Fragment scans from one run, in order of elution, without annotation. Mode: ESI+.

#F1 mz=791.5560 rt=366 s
mz,intensity
184.0734,18
369.3501,2
370.3542,2
606.5436,3
608.4735,9
650.5228,23
704.5712,11
719.4743,2
732.4582,3
745.4828,2
778.5412,4
782.5696,59
783.5723,46
791.5497,100

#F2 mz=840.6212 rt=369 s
mz,intensity
184.0731,11
655.5532,2
782.5660,100
840.6149,26

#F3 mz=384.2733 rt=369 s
mz,intensity
81.0730,3
88.1118,3
162.9424,14
162.9513,4
180.9549,3
222.0251,7
262.2507,9
264.2675,4
349.0320,3
366.3226,3
367.2619,5
367.3648,5
375.2737,31
384.2707,100

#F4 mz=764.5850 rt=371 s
mz,intensity
184.0724,8
579.5319,100
623.5006,18
706.5361,28

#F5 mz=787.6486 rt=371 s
mz,intensity
184.0723,36
207.9971,2
668.4904,3
700.4872,2
727.5695,19
729.5878,100

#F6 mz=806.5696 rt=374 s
mz,intensity
86.0977,1
124.9994,2
184.0716,20
184.8552,1
184.9609,1
185.1665,1
496.3376,1
550.3263,1
623.5012,1
803.9863,3
806.5622,100

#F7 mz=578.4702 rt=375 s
mz,intensity
189.1660,6
203.1800,10
257.2126,96
281.2204,7
285.2449,7
287.2342,18
337.2748,47
361.2682,22
543.4470,19
543.4677,10
561.4321,15
561.4570,20
561.4751,5
578.4768,100

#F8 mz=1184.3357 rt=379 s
mz,intensity
184.0718,5
621.4860,4
745.4752,7
780.5518,3
782.5649,61
783.5706,6
804.5480,100
805.5502,11
828.5562,3
1184.3336,35

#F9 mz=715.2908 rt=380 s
mz,intensity
184.0733,100
185.0779,12
475.3163,6
574.4973,21
600.5016,35

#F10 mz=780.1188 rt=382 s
mz,intensity
146.9823,2
184.0739,47
185.0769,6
575.5035,6
597.4850,23
721.4770,29
758.5680,64
759.5725,100
760.5741,55
761.5822,4

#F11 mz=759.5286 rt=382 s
mz,intensity
86.0984,5
125.0001,11
184.0723,100
184.8561,3
184.9612,6
185.0748,39
496.3396,3
497.3423,4
576.5054,2
757.1425,15

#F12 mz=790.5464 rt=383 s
mz,intensity
184.0734,6
605.5502,45
649.5187,76
782.5662,9
790.5460,100

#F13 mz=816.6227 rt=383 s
mz,intensity
184.0733,15
631.5626,3
758.5682,100
816.6122,25

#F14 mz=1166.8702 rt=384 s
mz,intensity
184.0736,13
758.5692,100
759.5712,54
760.5788,4
782.5684,50
783.5719,28
784.5785,3

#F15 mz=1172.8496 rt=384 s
mz,intensity
184.0727,17
758.5705,76
759.5740,24
780.5563,100
781.5507,38
782.5698,71
783.5716,19
792.5838,8
804.5503,64
805.5478,33
806.5498,10
808.5771,17
830.5540,19
1172.8447,79

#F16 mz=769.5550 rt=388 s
mz,intensity
184.0728,28
575.5043,3
579.5354,2
580.5394,18
597.4828,12
626.5231,7
627.5220,7
628.5253,36
721.4763,16
758.5670,100
759.5707,13
760.5706,3
761.5724,3
769.5571,95

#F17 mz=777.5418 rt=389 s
mz,intensity
184.0748,4
185.0748,1
478.3282,5
490.3011,1
502.3275,6
502.3500,1
575.5004,3
636.5419,11
649.4182,2
737.4316,1
737.4600,1
758.5655,4
759.5724,1
777.5451,100

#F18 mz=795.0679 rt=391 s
mz,intensity
184.0727,63
185.0776,10
721.4772,12
758.5670,41
759.5758,41
780.5521,47
781.5507,41
782.5676,40
783.5676,32
784.5809,100
785.5845,61
786.5905,52
787.5902,32
795.0654,34

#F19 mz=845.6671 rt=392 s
mz,intensity
184.0733,13
758.5691,100
787.5925,11
845.6563,10

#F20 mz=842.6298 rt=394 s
mz,intensity
184.0733,12
784.5828,100
842.6327,22

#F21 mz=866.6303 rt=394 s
mz,intensity
184.0730,11
808.5829,100
866.6257,28

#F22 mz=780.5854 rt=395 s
mz,intensity
146.9810,7
184.0733,68
575.5020,16
597.4835,64
639.5267,16
721.4747,85
753.5842,7
758.5662,100
759.5676,91
760.5840,5

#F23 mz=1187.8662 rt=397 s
mz,intensity
184.0737,13
623.5027,10
780.5577,6
782.5671,11
784.5844,94
785.5835,49
786.5906,9
806.5614,100
807.5677,55
808.5831,11
810.5978,5
831.5510,4
832.5872,4
1187.8640,80

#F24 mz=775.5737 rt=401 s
mz,intensity
184.0730,6
185.0758,2
292.2997,2
293.3036,2
385.2740,83
386.2774,100
390.2771,50
391.2801,42
508.2809,5
509.2843,8
633.5229,3
634.5251,53
757.5374,7

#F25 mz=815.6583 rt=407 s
mz,intensity
146.9801,2
184.0734,36
185.0760,1
630.5448,7
631.5130,2
632.5103,9
742.5668,6
755.4968,3
756.4989,41
757.6164,28
797.6422,2
810.6037,1
815.6586,100

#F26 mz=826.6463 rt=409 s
mz,intensity
184.0738,17
768.5872,100
826.6382,29

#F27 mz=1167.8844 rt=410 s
mz,intensity
664.6223,29
760.5853,84
761.5827,49
762.5814,20
768.5757,42
779.6009,22
780.5994,22
782.5670,100
783.5717,23
792.5736,27
795.5961,32
814.5763,28
816.5841,34
1150.7477,35

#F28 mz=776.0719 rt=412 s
mz,intensity
184.0741,5
361.2701,8
387.2892,100
390.2760,47
416.2934,5
464.3152,2
510.2987,8
635.5385,80
758.5439,5
760.5817,4
761.5930,6
768.5884,4

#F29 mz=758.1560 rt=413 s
mz,intensity
124.9990,2
184.0728,100
185.0746,4

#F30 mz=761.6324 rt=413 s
mz,intensity
86.0980,4
125.0000,9
184.0721,100
184.9614,2
185.0747,44
496.3387,3
497.3434,4
578.5192,2
759.1524,13

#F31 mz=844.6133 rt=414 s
mz,intensity
184.0731,16
185.0771,1
659.5971,5
661.5186,1
744.5735,1
760.5896,2
761.5870,19
785.5118,1
786.5960,18
834.5995,5
835.6038,6
836.6089,6
837.6047,3
844.6154,100

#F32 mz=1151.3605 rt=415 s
mz,intensity
184.0725,12
599.4972,3
723.4557,2
723.4886,4
760.5852,96
761.5867,16
762.5852,2
762.6155,2
781.5672,4
782.5634,100
783.5669,9
786.5992,3
1151.3619,49

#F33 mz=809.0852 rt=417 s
mz,intensity
125.0005,2
184.0730,100
185.0771,2
625.5205,3
749.5089,3
750.5148,4
786.5990,6
787.6064,4
788.6036,5
789.5953,2
791.6342,4

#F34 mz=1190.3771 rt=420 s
mz,intensity
184.0728,24
760.5811,35
761.5830,9
782.5568,12
784.5856,9
786.5959,79
787.6034,24
808.5807,82
809.5804,16
810.5975,100
811.6035,30
832.5749,9
833.5752,10
1190.3751,77

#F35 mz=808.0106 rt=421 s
mz,intensity
184.0734,39
185.0767,5
625.5153,6
749.5052,7
786.5979,72
787.6022,100
788.6015,49

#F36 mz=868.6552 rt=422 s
mz,intensity
184.0736,11
810.6006,100
868.6464,21

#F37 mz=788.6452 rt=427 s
mz,intensity
125.0005,5
184.0731,100
185.0763,54
186.0781,27
786.0803,9

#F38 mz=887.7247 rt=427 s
mz,intensity
184.0740,12
786.5981,100
787.6015,22
788.6038,8

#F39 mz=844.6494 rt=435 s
mz,intensity
184.0720,19
646.6101,2
664.6222,2
682.6315,8
786.5982,100

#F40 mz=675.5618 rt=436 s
mz,intensity
59.0633,15
124.9954,2
184.0734,21
675.5613,100

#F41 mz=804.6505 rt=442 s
mz,intensity
184.0725,15
580.5342,5
663.5627,3
746.6025,100

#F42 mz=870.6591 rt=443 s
mz,intensity
184.0733,10
812.6141,100
870.6555,35

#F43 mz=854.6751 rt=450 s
mz,intensity
184.0728,11
796.6192,100
854.6708,20

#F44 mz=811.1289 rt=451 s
mz,intensity
124.9999,2
184.0733,100
605.5437,2
627.5309,7
628.5333,4
751.5200,9
752.5255,6
788.6178,10
793.6562,4

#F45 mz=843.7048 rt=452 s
mz,intensity
184.0727,21
760.5815,4
784.4991,3
784.5383,5
785.5821,6
785.6531,100
843.7042,21

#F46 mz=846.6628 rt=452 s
mz,intensity
184.0732,13
788.6147,100
846.6501,39

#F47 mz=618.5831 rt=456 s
mz,intensity
236.2377,11
252.2639,2
262.2550,5
264.2677,20
282.2787,3
570.5659,3
582.5402,3
582.5639,9
600.5652,100
618.5842,27

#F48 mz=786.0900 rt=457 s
mz,intensity
124.9993,3
184.0728,100
185.0772,3

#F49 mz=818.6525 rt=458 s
mz,intensity
184.0734,28
613.5571,5
635.5337,16
759.5254,100
760.5807,89

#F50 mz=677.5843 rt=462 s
mz,intensity
59.0630,24
184.0716,1
264.2467,1
379.2836,3
380.2888,4
579.5336,9
600.5084,3
616.1747,2
617.1809,11
660.5170,2
660.5410,1
677.5782,100

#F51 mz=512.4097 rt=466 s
mz,intensity
89.0629,7
133.0866,13
177.1146,4
239.1506,3
283.1718,2
309.1852,4
327.2003,61
463.4519,2
495.3872,14
495.4057,3
495.4887,1
512.4168,100

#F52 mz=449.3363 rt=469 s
mz,intensity
59.0637,54
162.9498,2
222.0230,2
410.2950,4
410.3124,2
410.3485,3
419.3137,35
419.3477,2
419.8089,1
449.3385,100

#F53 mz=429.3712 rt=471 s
mz,intensity
149.0984,3
159.1184,1
163.1143,2
165.0930,20
177.0905,3
191.1061,1
201.1290,3
205.1264,4
261.1855,1
317.2519,2
345.2968,1
429.3688,100

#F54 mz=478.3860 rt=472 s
mz,intensity
88.1132,100
264.2706,12
355.2273,14
401.3278,4
418.3364,15
418.3508,11
426.3189,15
461.2800,8
478.3828,69

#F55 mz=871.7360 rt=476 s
mz,intensity
184.0736,17
813.6829,100
871.7324,17

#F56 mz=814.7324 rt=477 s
mz,intensity
125.0004,5
184.0730,100
185.0762,37
634.6119,2
796.6724,22
812.0762,6

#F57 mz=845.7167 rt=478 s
mz,intensity
184.0733,18
787.5908,4
787.6662,100
845.7167,18

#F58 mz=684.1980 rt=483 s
mz,intensity
147.0656,2
207.0320,3
221.0844,6
266.9990,3
281.0512,4
295.1005,1
341.0166,20
355.0685,11
400.9846,3
429.0865,27
445.1247,1
603.5295,1
616.1376,2
684.2012,100

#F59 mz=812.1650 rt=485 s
mz,intensity
184.0732,100
185.0761,7
628.5901,10
751.5738,8
752.5854,23
753.5930,18
776.5909,9
777.6009,5
786.6106,6
787.6610,28
788.6671,37
809.6432,45
810.6095,7
810.6476,35

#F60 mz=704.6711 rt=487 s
mz,intensity
59.0639,8
125.0038,1
184.0722,26
185.0742,4
262.2455,1
335.2235,2
369.3521,2
370.3583,3
628.5941,1
704.6658,100

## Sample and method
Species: Homo sapiens
Run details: method: positive mode; material: postmortem serum; clinical group: Sudden Infant Death Syndrome
Title: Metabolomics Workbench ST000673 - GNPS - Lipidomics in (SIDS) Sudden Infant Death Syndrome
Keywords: Metabolomics Workbench, ST000673, MS analysis
